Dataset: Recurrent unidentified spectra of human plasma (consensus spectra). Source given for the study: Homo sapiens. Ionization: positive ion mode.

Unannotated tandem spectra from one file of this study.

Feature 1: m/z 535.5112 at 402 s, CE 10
mz|relative abundance
535.5111|100
416.2253|19
282.1503|7
120.0808|5
483.2351|4
417.2273|3
526.2499|3
526.5834|2

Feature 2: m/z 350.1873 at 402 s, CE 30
mz|relative abundance
86.0966|100
249.0984|36
267.1089|36
132.1021|34
74.0603|20
221.1035|10
110.0715|7
125.0711|5
87.1000|4
268.1127|3
250.1016|3
251.1504|3
166.0613|3
250.0824|3
348.1666|2

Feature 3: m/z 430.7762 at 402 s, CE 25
mz|relative abundance
172.0969|100
336.7183|94
215.1391|73
154.0863|70
421.7712|51
400.2500|38
171.1129|38
430.7762|33
337.2198|30
306.2018|22
385.2445|22
422.2726|20
400.7516|14
197.1286|12
232.1657|12
367.2339|10
214.1551|9
327.7129|9

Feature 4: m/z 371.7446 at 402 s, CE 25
mz|relative abundance
269.1732|100
154.0862|94
172.0968|91
171.1128|85
362.7393|38
354.2257|32
184.1206|32
278.1887|31
341.2182|26
371.7446|13
363.2400|13
354.7276|10
232.1655|9
214.1550|9
332.7047|8
353.7341|8
155.0896|7
173.1002|6

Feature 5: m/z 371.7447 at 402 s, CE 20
mz|relative abundance
371.7446|100
362.7395|91
172.0968|58
341.2183|48
171.1128|34
363.2404|33
154.0863|26
278.1889|22
354.2259|21
269.1732|21
341.7203|14
332.7049|8
363.7365|8
354.7277|7
232.1656|6
353.7342|6
184.1206|4
286.2000|4

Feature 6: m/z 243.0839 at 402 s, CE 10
mz|relative abundance
243.0840|100
220.9059|1
219.9667|1
201.9560|1

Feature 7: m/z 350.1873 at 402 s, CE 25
mz|relative abundance
86.0966|100
132.1021|50
267.1089|30
249.0983|24
74.0603|17
87.1000|4
221.1034|4
233.1500|4
110.0715|4
125.0711|3
300.1688|3
268.1126|3
133.1054|3
251.1504|2
250.1016|2

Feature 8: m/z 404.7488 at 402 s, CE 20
mz|relative abundance
404.7487|100
215.1390|7
395.7435|5
374.2226|4
396.2382|4
172.0968|3
154.0863|2
310.6907|2
232.1658|2
374.7236|1
396.7363|1
289.1695|1
254.1474|1
197.1284|1
311.1921|1
216.1422|1

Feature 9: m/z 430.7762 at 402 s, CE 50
mz|relative abundance
154.0863|100
197.1285|20
196.1446|13
171.1128|9
215.1391|8
172.0969|8
155.0895|7
153.1024|7
118.0863|5
110.0965|5
214.1552|4
144.1019|4
184.1206|4
126.0914|3
110.0601|3
82.0652|2

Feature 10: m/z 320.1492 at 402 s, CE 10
mz|relative abundance
320.1490|100
245.1282|2
182.1171|2

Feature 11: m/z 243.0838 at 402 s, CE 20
mz|relative abundance
243.0839|100
220.9060|2
154.0862|1
202.8956|1
219.9666|1
172.0967|1
201.9562|1
203.0226|1
197.1285|1

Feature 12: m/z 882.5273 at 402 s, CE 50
mz|relative abundance
308.1580|100
407.2263|68
436.2529|58
237.1209|45
193.0947|42
882.5269|36
478.2634|33
577.3321|29
138.0525|28
606.3584|27
364.1841|25
498.2901|25
322.1737|23
808.4905|22
266.1473|22
224.1130|22
336.1893|22
534.2897|21

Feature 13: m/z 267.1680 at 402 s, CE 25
mz|relative abundance
267.1678|100
154.0837|70
220.9060|48
238.9166|16
203.0225|12
221.0330|10
203.9031|9
202.8955|8
166.8664|8
193.9184|7
175.9079|7
120.0806|6
221.9142|6
57.0698|6
131.9740|6
95.0855|6
244.9007|6
226.9540|5

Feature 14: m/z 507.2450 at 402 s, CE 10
mz|relative abundance
279.1340|100
507.2452|45
280.1375|10
396.0869|3

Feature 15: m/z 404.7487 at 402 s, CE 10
mz|relative abundance
404.7488|100
404.2285|1
404.2616|1
403.7265|1

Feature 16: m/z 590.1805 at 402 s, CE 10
mz|relative abundance
590.1796|100
590.5854|1

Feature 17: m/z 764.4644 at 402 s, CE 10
mz|relative abundance
764.4639|100

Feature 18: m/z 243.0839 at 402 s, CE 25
mz|relative abundance
243.0838|100
154.0862|6
220.9060|5
202.8955|4
192.9110|2
197.1284|2
219.9663|2
172.0967|2
201.9559|1
203.0225|1
156.9944|1
84.9595|1
145.9659|1
191.9716|1
101.9762|1
198.0209|1
196.1443|1
174.9001|1

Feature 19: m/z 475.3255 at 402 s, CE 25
mz|relative abundance
249.1561|100
250.1596|8

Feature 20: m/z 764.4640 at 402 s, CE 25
mz|relative abundance
764.4637|100

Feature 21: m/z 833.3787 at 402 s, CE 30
mz|relative abundance
368.1540|100
156.0733|57
155.0781|23
466.2277|21
367.1588|19
350.1436|17
438.2326|15
127.0830|14
271.1008|13
70.0613|11
467.2234|10
310.1370|9
110.0677|7
369.1540|5
833.3781|4
281.0851|4
213.0842|4
234.1208|4

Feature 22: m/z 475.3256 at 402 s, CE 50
mz|relative abundance
249.1561|100
250.1597|7

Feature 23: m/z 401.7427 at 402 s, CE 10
mz|relative abundance
401.7423|100
213.1589|13
392.7371|11
185.1638|5
393.2381|4
332.9476|3
360.9280|2
214.1621|1
378.9377|1
72.0793|1
359.8669|1
395.8160|1
393.7366|1
300.1902|1

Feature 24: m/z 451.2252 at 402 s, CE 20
mz|relative abundance
451.2247|100
147.0751|54
442.7116|41
378.1900|32
441.2356|22
443.2129|18
258.1077|15
294.1666|15
378.6916|13
275.1344|12
257.1234|11
101.0695|11
364.1928|11
130.0486|10
314.1608|8
130.0637|7
315.1449|6
322.6738|5

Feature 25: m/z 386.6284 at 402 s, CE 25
mz|relative abundance
104.0515|100
312.1024|79
321.1077|77
322.1068|32
378.1243|29
56.0479|23
303.0971|17
263.1020|15
102.0536|11
130.0486|11
363.1283|10
60.0428|10
254.0966|9
298.1049|8
276.1098|8
150.0571|7
354.1227|7
97.0634|6

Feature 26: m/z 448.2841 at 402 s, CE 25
mz|relative abundance
448.2842|100
354.2259|29
172.0967|25
375.7468|16
154.0862|14
171.1127|11
342.2021|10
439.2791|9
439.7729|9
354.7269|8
376.2484|5
290.6945|4
189.1233|4
384.2603|4
375.2553|3
362.7392|3
215.1387|3
355.2317|2

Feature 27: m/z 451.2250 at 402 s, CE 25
mz|relative abundance
147.0752|100
441.2355|62
378.1901|61
101.0696|48
258.1076|45
130.0486|43
442.7115|40
159.0906|39
130.0639|39
294.1667|39
314.1606|37
257.1237|37
322.6740|26
378.6915|26
364.1924|25
300.1630|24
451.2229|24
84.0430|20

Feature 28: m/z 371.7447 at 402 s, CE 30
mz|relative abundance
154.0862|100
269.1732|81
171.1128|61
184.1206|45
172.0968|45
341.2183|7
354.2259|7
153.1022|7
155.0895|7
366.2498|7
278.1890|7
214.1550|7
196.1445|5
260.1677|5
197.1285|4
215.1391|4
213.1711|3
232.1655|3

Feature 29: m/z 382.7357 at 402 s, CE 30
mz|relative abundance
154.0862|100
374.2222|59
289.1681|33
171.1128|25
172.0968|24
373.7303|24
374.7237|23
365.2167|14
280.1641|14
153.1021|8
343.6957|7
155.0896|7
365.7182|5
382.7352|5
196.1444|4
197.1284|4
375.2251|3
214.1552|2

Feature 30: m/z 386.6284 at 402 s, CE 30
mz|relative abundance
104.0515|100
312.1024|69
321.1078|46
56.0479|38
322.1069|23
60.0428|21
303.0971|21
102.0536|19
263.1020|16
239.0913|16
298.1048|15
276.1096|14
97.0634|13
254.0967|13
252.0991|13
130.0486|13
297.0971|13
109.0634|10

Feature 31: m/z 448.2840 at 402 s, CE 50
mz|relative abundance
154.0861|100
153.1021|25
172.0967|24
171.1127|21
196.1444|16
197.1284|13
155.0894|7
366.2498|5
214.1551|4
126.0912|4
110.0964|4
110.0600|3
82.0651|3
184.1206|3
213.1709|3
384.2603|3
324.1914|2
195.1604|2

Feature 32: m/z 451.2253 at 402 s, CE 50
mz|relative abundance
159.0905|100
84.0430|96
130.0639|69
120.0795|55
110.0700|48
130.0486|45
70.0637|42
112.0856|40
249.1450|35
277.1402|27
170.0589|26
139.0967|22
101.0696|21
294.1672|19
413.2410|16
132.0796|15
266.1719|13
217.1075|13

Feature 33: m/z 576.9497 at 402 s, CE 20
mz|relative abundance
576.9496|100
505.9121|9
506.2463|6
571.2760|5
571.6092|4
506.5803|4
571.9428|3
570.9463|2
186.1219|2
351.1762|1
542.2632|1
214.1168|1
565.2705|1
572.2753|1
506.9139|1
542.5982|1
538.9360|1
333.1660|1

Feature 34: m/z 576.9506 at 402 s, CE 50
mz|relative abundance
110.0694|100
70.0632|27
72.0788|18
173.0905|11
131.0798|11
186.1222|10
216.0965|9
112.0851|8
141.1005|8
127.0847|7
159.0747|7
219.1226|7
129.0641|7
120.0791|6
83.0584|6
169.0955|6
225.0969|5
115.0848|5

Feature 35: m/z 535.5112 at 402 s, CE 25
mz|relative abundance
120.0809|100
416.2251|91
417.2286|16
102.0552|15
282.1505|14
86.0967|14
70.0654|11
450.2249|10
319.1726|9
209.1179|8
121.0842|8
110.0714|8
84.0446|6
216.0980|6
201.0870|6
74.0602|6
421.8614|5
268.1660|4

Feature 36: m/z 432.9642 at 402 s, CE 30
mz|relative abundance
88.0380|100
110.0700|96
173.0909|80
70.0637|39
87.0540|36
115.0853|35
101.0696|30
425.2115|29
351.1769|29
129.0645|28
186.1225|25
120.0791|22
225.0970|22
98.9826|21
333.1653|19
80.9462|17
317.1233|17
112.0854|16

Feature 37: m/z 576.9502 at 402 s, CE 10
mz|relative abundance
576.9495|100
577.2835|89
576.5705|1
576.4118|1
575.9941|1

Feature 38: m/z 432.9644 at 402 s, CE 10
mz|relative abundance
432.9640|100
364.8499|6
354.6744|6
428.9593|5
428.7087|3
365.1844|3
319.1556|3
429.2087|2
346.1609|2
429.4588|2
355.1758|2
428.4606|1
341.1723|1
407.8694|1
88.0376|1
346.6620|1
410.8247|1
340.6755|1

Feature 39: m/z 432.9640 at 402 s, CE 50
mz|relative abundance
70.0638|100
110.0700|97
120.0796|31
173.0910|31
115.0854|29
112.0857|26
88.0380|25
98.9828|18
87.0541|15
95.0592|15
164.9195|15
219.1230|14
101.0698|13
72.0794|13
60.0430|13
80.9465|12
227.1132|10
129.0645|10

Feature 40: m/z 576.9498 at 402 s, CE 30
mz|relative abundance
505.9121|100
506.2466|83
110.0695|79
186.1221|70
500.2430|38
499.9090|37
576.9500|35
506.5802|30
542.5976|22
542.2630|22
333.1658|20
351.1764|19
225.0967|17
571.2768|16
72.0789|14
571.6103|13
500.5765|13
173.0905|13

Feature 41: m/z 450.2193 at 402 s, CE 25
mz|relative abundance
389.6864|100
336.8033|58
404.6918|47
390.1879|43
329.1493|42
426.7995|36
450.2195|31
318.7920|31
405.1935|23
408.7890|19
381.1730|18
427.7714|18
435.7166|16
396.1793|16
329.6505|15
435.2151|13
307.1422|11
385.1884|11

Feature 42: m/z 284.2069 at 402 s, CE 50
mz|relative abundance
134.0964|100
135.0997|85
56.9648|48
84.9597|39
89.0597|33
55.9344|27
57.0699|21
210.9216|15
192.9108|12
102.9700|9
55.0541|9
90.9475|7
211.1312|7
136.1030|6
72.9369|5
191.8802|5
81.0697|5
69.0697|4

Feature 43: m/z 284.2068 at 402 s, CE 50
mz|relative abundance
56.9648|100
84.9596|100
55.9344|73
192.9110|61
210.9216|52
57.0699|31
89.0597|30
102.9702|28
135.0998|28
90.9477|20
81.0697|17
134.0964|14
70.0650|13
174.9001|13
55.0541|13
120.9805|12
51.9398|12
99.9604|12

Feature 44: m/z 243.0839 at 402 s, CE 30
mz|relative abundance
243.0838|100
154.0863|30
192.9110|13
220.9061|10
84.9597|9
197.1284|8
196.1445|8
202.8951|6
172.0965|6
101.9761|6
156.9946|6
174.9002|5
145.9658|5
149.9607|5
100.0755|5
81.0697|5
210.9215|4
95.0854|4

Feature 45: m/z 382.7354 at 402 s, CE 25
mz|relative abundance
374.2220|100
154.0861|40
374.7235|35
382.7354|35
373.7302|28
289.1676|21
172.0967|19
171.1126|17
365.2160|7
375.2258|7
343.6954|6
352.2093|5
280.1639|4
352.7027|3
365.7184|2
153.1021|2
155.0896|2
184.1204|2

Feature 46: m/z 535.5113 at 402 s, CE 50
mz|relative abundance
120.0811|100
70.0654|72
110.0716|72
129.1025|23
86.0968|22
416.2255|21
84.0447|19
74.0603|17
84.0811|17
155.0817|15
319.1725|12
102.0552|10
216.0980|10
215.1139|8
121.0844|8
157.0972|7
129.0660|6
173.0920|6

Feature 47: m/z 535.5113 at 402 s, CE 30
mz|relative abundance
120.0811|100
416.2251|69
70.0656|19
110.0717|18
86.0968|18
102.0553|16
417.2289|14
319.1726|11
84.0447|9
216.0978|9
121.0842|7
282.1502|7
155.0815|7
209.1174|7
74.0603|6
129.1025|6
201.0872|5
240.1705|5

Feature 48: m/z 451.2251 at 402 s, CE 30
mz|relative abundance
159.0906|100
147.0752|91
441.2353|85
130.0639|80
101.0695|73
130.0486|70
84.0430|62
294.1666|49
257.1236|48
314.1604|44
300.1628|40
258.1078|39
378.1897|35
413.2402|32
241.0813|25
322.6743|24
139.0967|24
170.0589|21

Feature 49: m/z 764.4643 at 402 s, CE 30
mz|relative abundance
764.4640|100
154.0859|1

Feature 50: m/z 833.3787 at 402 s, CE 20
mz|relative abundance
833.3781|100
368.1539|77
466.2278|15
467.2233|8
369.1572|4
156.0734|4
679.3040|4
678.3088|4
815.3689|3
350.1431|3
355.0677|3
438.2314|3
80.9439|2
356.0684|2
184.0696|2

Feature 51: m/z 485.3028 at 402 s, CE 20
mz|relative abundance
485.3029|100
172.0967|10
171.1130|9
458.2971|7
367.2337|7
476.2967|5
391.2450|4
154.0861|3
299.1593|3
342.2023|2
412.7687|2
215.1392|1
421.2802|1
197.1276|1

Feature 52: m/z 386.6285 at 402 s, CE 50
mz|relative abundance
60.0429|100
56.0480|71
70.0636|61
203.0750|45
61.0091|43
109.0635|38
84.0794|37
104.0515|35
97.0635|33
190.0670|33
353.1497|27
379.1291|25
256.0122|24
102.0537|23
100.0379|22
239.0695|20
335.1390|18
84.9582|16

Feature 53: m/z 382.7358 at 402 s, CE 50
mz|relative abundance
154.0863|100
153.1023|18
171.1127|15
197.1285|10
196.1445|9
110.0601|7
155.0897|7
81.0700|7
172.0969|6
82.0652|6
126.0914|6
95.0857|4
110.0965|4
136.0756|3
144.1018|3
93.0699|2
83.0492|2
55.0542|2

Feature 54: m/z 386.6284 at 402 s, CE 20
mz|relative abundance
104.0515|100
321.1078|88
312.1024|68
378.1247|60
322.1069|38
56.0480|14
263.1019|13
363.1284|11
303.0971|10
372.1247|9
130.0487|8
102.0536|7
150.0573|7
368.3391|6
250.9380|6
369.1196|5
354.1207|4
97.0632|4

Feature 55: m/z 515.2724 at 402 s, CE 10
mz|relative abundance
515.2723|100
104.1045|2

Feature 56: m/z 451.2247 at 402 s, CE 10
mz|relative abundance
451.2246|100
147.0751|1
178.2271|1
442.7098|1
443.2120|1

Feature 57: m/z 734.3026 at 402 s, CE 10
mz|relative abundance
734.3021|100
373.1714|1

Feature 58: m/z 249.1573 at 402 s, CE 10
mz|relative abundance
249.1573|100
226.9543|1

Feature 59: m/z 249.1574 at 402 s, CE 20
mz|relative abundance
249.1573|100
226.9544|1

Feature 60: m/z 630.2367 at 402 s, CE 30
mz|relative abundance
72.0811|100
133.0610|89
231.0613|67
240.1344|53
203.0664|47
70.0291|32
337.1508|27
185.0559|26
363.1147|24
330.1296|19
345.1042|19
268.1295|18
264.2687|18
328.0775|15
346.0878|15
312.1190|12
248.0878|11
158.0450|10

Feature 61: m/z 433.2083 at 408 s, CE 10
mz|relative abundance
433.2079|100

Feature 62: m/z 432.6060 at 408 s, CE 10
mz|relative abundance
86.0958|100
229.1178|47
308.1588|47
429.4046|43
429.2045|36
429.0039|33
156.0762|26

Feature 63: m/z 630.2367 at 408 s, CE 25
mz|relative abundance
133.0610|100
363.1147|95
231.0614|85
240.1345|79
203.0665|68
72.0811|63
268.1294|52
345.1043|51
330.1297|44
337.1508|42
346.0879|29
498.1829|28
264.2688|27
480.1724|27
612.6073|22
248.0879|21
185.0559|19
328.0777|19

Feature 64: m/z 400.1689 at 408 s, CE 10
mz|relative abundance
400.1687|100
269.0741|1

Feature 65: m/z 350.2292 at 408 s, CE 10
mz|relative abundance
350.2290|100
226.1547|1
129.1021|1

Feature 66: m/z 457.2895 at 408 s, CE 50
mz|relative abundance
154.0862|100
172.0968|24
171.1128|20
196.1444|17
197.1285|15
153.1022|11
155.0895|7
214.1550|6
184.1205|5
110.0964|4
126.0913|3
110.0601|3
384.2604|2
342.2020|2
367.2332|2
82.0651|2

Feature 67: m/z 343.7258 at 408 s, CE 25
mz|relative abundance
271.1888|100
186.1362|63
154.0862|26
172.0967|26
171.1127|20
270.6969|8
279.7023|7
189.1233|7
334.7207|7
343.7264|5
155.0895|4
327.1129|3
197.1284|3
271.1231|3
272.1917|3

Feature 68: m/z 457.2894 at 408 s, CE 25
mz|relative abundance
457.2896|100
172.0967|33
342.2021|31
363.2312|28
154.0862|19
384.7524|16
171.1128|15
448.7782|12
448.2840|9
359.2288|9
363.7328|8
189.1233|8
384.2604|6
393.2656|5
385.2544|5
449.2792|5
374.2223|4
343.2058|4

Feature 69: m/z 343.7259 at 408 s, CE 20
mz|relative abundance
271.1889|100
343.7262|60
186.1363|48
334.7207|40
172.0968|26
171.1128|25
279.7022|15
335.2223|13
154.0862|12
189.1234|10
270.6970|9
271.1231|5
280.2038|4
327.1124|3
155.0896|2
272.1924|2

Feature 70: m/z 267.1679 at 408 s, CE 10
mz|relative abundance
267.1679|100
243.9226|5
220.9059|3
244.9013|3
226.8908|2
203.9028|2
221.9139|2
243.9664|1
244.9640|1
225.9120|1
238.9167|1
203.0227|1
154.0836|1
226.0385|1
221.0331|1
261.9328|1
239.1489|1
244.9294|1

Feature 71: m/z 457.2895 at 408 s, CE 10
mz|relative abundance
457.2897|100
456.7713|4
457.7390|1

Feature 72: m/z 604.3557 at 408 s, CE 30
mz|relative abundance
342.2017|100
433.2652|47
154.0851|37
172.0957|24
263.1594|18
604.3555|13
343.2049|7
324.1911|7
189.1223|5
434.2686|5
245.1488|3
416.2381|3
171.1117|3
415.2549|2

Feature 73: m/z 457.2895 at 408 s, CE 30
mz|relative abundance
172.0968|100
154.0862|88
342.2022|52
171.1128|40
363.2313|38
457.2894|30
384.7522|24
384.2606|18
189.1234|17
359.2288|14
363.7328|12
290.6944|10
448.7772|10
269.1732|10
197.1285|10
367.2335|9
354.2260|9
214.1550|9

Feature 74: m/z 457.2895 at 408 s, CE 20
mz|relative abundance
457.2897|100
342.2023|5
172.0969|5
363.2313|4
448.2841|4
448.7800|3
384.7521|3
171.1128|3
359.2286|2
374.2223|2
154.0862|2
189.1234|2
363.7332|1
385.2527|1
449.2807|1
384.2605|1
393.2659|1
343.2055|1
